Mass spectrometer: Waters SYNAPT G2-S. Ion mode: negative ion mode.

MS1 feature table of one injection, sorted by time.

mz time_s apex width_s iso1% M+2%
171.958 643 2.1e2 13 - -
198.945 643 1.7e2 10 - -
599.312 643 9.1e1 7 - -
133.051 644 2.7e2 11 - -
802.568 644 1.9e2 12 - -
136.051 644 1.6e2 11 - -
178.956 644 1.5e2 6 - -
186.078 644 1.1e2 12 - -
365.072 645 4.8e2 8 - -
122.035 645 3.1e2 31 - -
187.098 645 2.9e2 12 - -
863.587 645 2.3e2 12 - -
184.949 645 2.1e2 24 - -
972.558 645 1.8e2 15 - -
323.107 645 1.8e2 10 - -
121.052 645 1.7e2 13 - -
449.035 645 1.2e2 9 - -
791.389 645 9.2e1 9 - -
333.135 646 1.5e3 9 - -
371.162 646 6.5e2 9 - -
331.191 646 6.4e2 12 26 -
405.066 646 4.4e2 8 - -
433.060 646 2.1e2 11 - -
349.110 646 2.0e2 11 - -
828.574 646 1.6e2 5 - -
196.063 646 1.1e2 9 - -
350.125 647 4.4e2 11 - -
384.188 647 3.6e2 6 - -
279.163 647 3.4e2 13 - -
356.161 647 3.2e2 12 - -
1056.728 647 2.3e2 7 - -
595.293 648 2.8e2 32 - -
366.073 648 1.3e2 9 - -
491.358 648 9.5e1 7 - -
212.909 648 7.2e1 11 - -
391.226 650 3.2e2 12 - -
341.142 650 2.9e2 16 - -
283.137 650 1.7e2 13 - -
334.137 650 1.6e2 12 - -
164.939 650 1.5e2 26 - -
230.995 650 1.3e2 22 - -
136.944 650 1.2e2 11 - -
143.039 650 1.1e2 10 - -
874.614 651 4.4e2 8 - -
936.511 651 2.5e2 5 - -
529.065 651 2.2e2 7 - -
244.976 651 2.0e2 12 - -
184.097 651 1.5e2 22 - -
344.154 651 9.4e1 8 - -
144.032 651 7.8e1 7 - -
134.035 652 3.8e2 8 - -
133.052 652 3.0e2 14 - -
438.957 652 2.8e2 23 - -
132.056 652 1.9e2 11 - -
264.935 652 1.3e2 5 - -
178.051 653 2.9e2 47 - -
163.062 653 1.8e2 12 - -
161.047 653 1.7e2 49 - -
151.931 653 1.2e2 6 - -
114.934 653 1.2e2 19 - -
124.945 654 3.8e2 5 - -
259.994 654 3.2e2 6 - -
165.978 654 2.1e2 15 - -
109.040 654 1.7e2 18 - -
144.044 654 1.4e2 25 - -
201.113 654 9.6e1 20 - -
296.946 655 3.1e2 6 - -
159.067 655 2.1e2 24 - -
166.955 655 2.0e2 13 - -
167.036 655 1.8e2 20 - -
177.078 655 8.3e1 11 - -
401.002 656 1.2e2 14 - -
307.160 657 2.6e2 8 - -
141.020 657 2.5e2 14 - -
904.560 657 2.4e2 7 - -
168.032 657 1.6e2 9 - -
160.062 657 1.5e2 13 - -
156.031 657 7.5e1 14 - -
356.164 658 3.0e2 19 - -
107.036 658 1.7e2 13 - -
186.077 658 1.2e2 8 - -
316.950 658 8.5e1 12 - -
483.277 659 3.4e2 9 - -
920.550 659 2.5e2 15 - -
320.935 659 1.8e2 13 - -
875.621 659 1.7e2 22 - -
191.019 659 1.6e2 14 - -
129.976 659 1.5e2 7 - -
344.154 659 1.2e2 15 - -
772.529 661 4.0e2 25 - -
248.961 661 2.5e2 7 - -
205.013 661 2.2e2 21 - -
194.906 661 1.8e2 10 - -
103.015 661 1.4e2 35 - -
158.082 661 1.3e2 20 - -
776.563 662 4.2e2 16 - -
171.067 662 1.5e2 37 - -
199.073 662 1.3e2 11 - -
449.090 662 1.1e2 8 - -
173.082 662 1.0e2 11 - -
875.596 663 1.7e2 18 - -
839.590 663 1.1e2 17 - -
377.161 664 7.8e2 8 - -
218.986 664 2.7e2 13 - -
695.547 664 2.6e2 14 - -
281.158 664 1.9e2 9 - -
260.988 664 1.8e2 14 - -
431.165 664 1.7e2 6 - -
312.173 665 1.9e2 25 - -
197.059 665 1.4e2 5 - -
173.047 665 1.4e2 19 - -
347.152 665 1.3e2 11 - -
135.067 665 1.1e2 15 - -
120.056 666 3.8e2 31 - -
182.047 666 3.4e2 12 - -
153.019 666 2.1e2 23 - -
117.020 666 1.6e2 9 - -
880.599 666 1.4e2 5 - -
319.157 666 1.3e2 7 - -
920.572 666 9.7e1 9 - -
150.067 666 9.2e1 12 - -
920.599 667 4.2e2 4 - -
838.594 667 3.5e2 8 - -
415.188 667 2.7e2 11 - -
230.977 667 1.5e2 5 - -
123.936 667 1.4e2 6 - -
267.150 667 1.1e2 7 - -
209.079 668 2.3e2 23 - -
244.976 668 1.9e2 14 - -
149.046 668 1.9e2 14 - -
198.945 668 1.6e2 8 - -
326.189 668 1.6e2 16 - -
178.955 668 1.4e2 17 - -
260.992 668 1.3e2 9 - -
152.939 669 2.1e2 19 - -
525.036 669 2.1e2 14 - -
401.001 669 1.6e2 11 - -
120.020 669 1.4e2 18 - -
208.986 669 1.3e2 9 - -
264.936 669 1.0e2 14 - -
135.971 670 2.6e2 21 - -
773.534 670 2.1e2 20 - -
180.972 670 1.6e2 20 - -
107.025 670 1.1e2 8 - -
326.184 672 2.2e2 11 - -
379.155 672 2.1e2 9 - -
193.087 672 2.0e2 9 - -
147.031 672 1.2e2 18 - -
168.990 673 3.4e2 9 - -
863.601 673 1.8e2 16 - -
365.141 674 2.8e2 11 - -
377.246 674 2.1e2 13 - -
259.998 674 1.9e2 22 - -
232.977 675 4.2e2 15 - -
421.188 675 3.5e2 4 - -
158.047 675 3.2e2 14 - -
183.012 675 2.9e2 11 - -
254.958 675 1.8e2 18 - -
571.287 675 1.1e2 8 - -
802.568 676 2.7e2 11 50 -
196.062 676 2.2e2 12 - -
159.031 676 1.5e2 45 - -
168.031 676 1.3e2 16 - -
299.158 676 1.2e2 6 - -
248.957 676 1.1e2 12 - -
377.161 676 9.1e1 9 - -
904.601 677 6.5e2 5 - -
124.051 677 2.1e2 30 - -
161.083 677 2.0e2 9 - -
875.608 677 1.7e2 11 - -
200.996 677 1.6e2 9 - -
777.566 677 1.4e2 11 - -
322.047 677 1.1e2 10 - -
286.988 677 9.6e1 18 - -
184.063 678 1.8e2 14 - -
403.167 678 1.5e2 11 - -
155.036 679 3.2e2 26 - -
438.959 679 2.9e2 24 - -
218.986 679 2.6e2 7 - -
309.156 679 1.8e2 16 - -
173.996 679 1.7e2 5 - -
301.157 679 1.6e2 9 - -
322.177 680 5.0e2 13 - -
595.287 680 2.3e2 8 - -
337.208 680 1.7e2 10 - -
216.853 680 1.4e2 11 - -
121.052 680 1.3e2 30 - -
106.040 681 6.9e2 55 - -
267.142 681 2.1e2 7 - -
206.967 681 2.1e2 21 - -
193.966 681 7.9e1 5 - -
296.947 683 3.7e2 17 - -
465.305 683 2.6e2 29 - -
389.162 683 2.6e2 13 - -
144.044 683 1.2e2 20 - -
184.100 683 1.0e2 9 - -
465.214 684 3.0e2 6 - -
171.957 684 2.3e2 21 - -
215.002 684 2.3e2 19 - -
527.242 684 2.1e2 9 - -
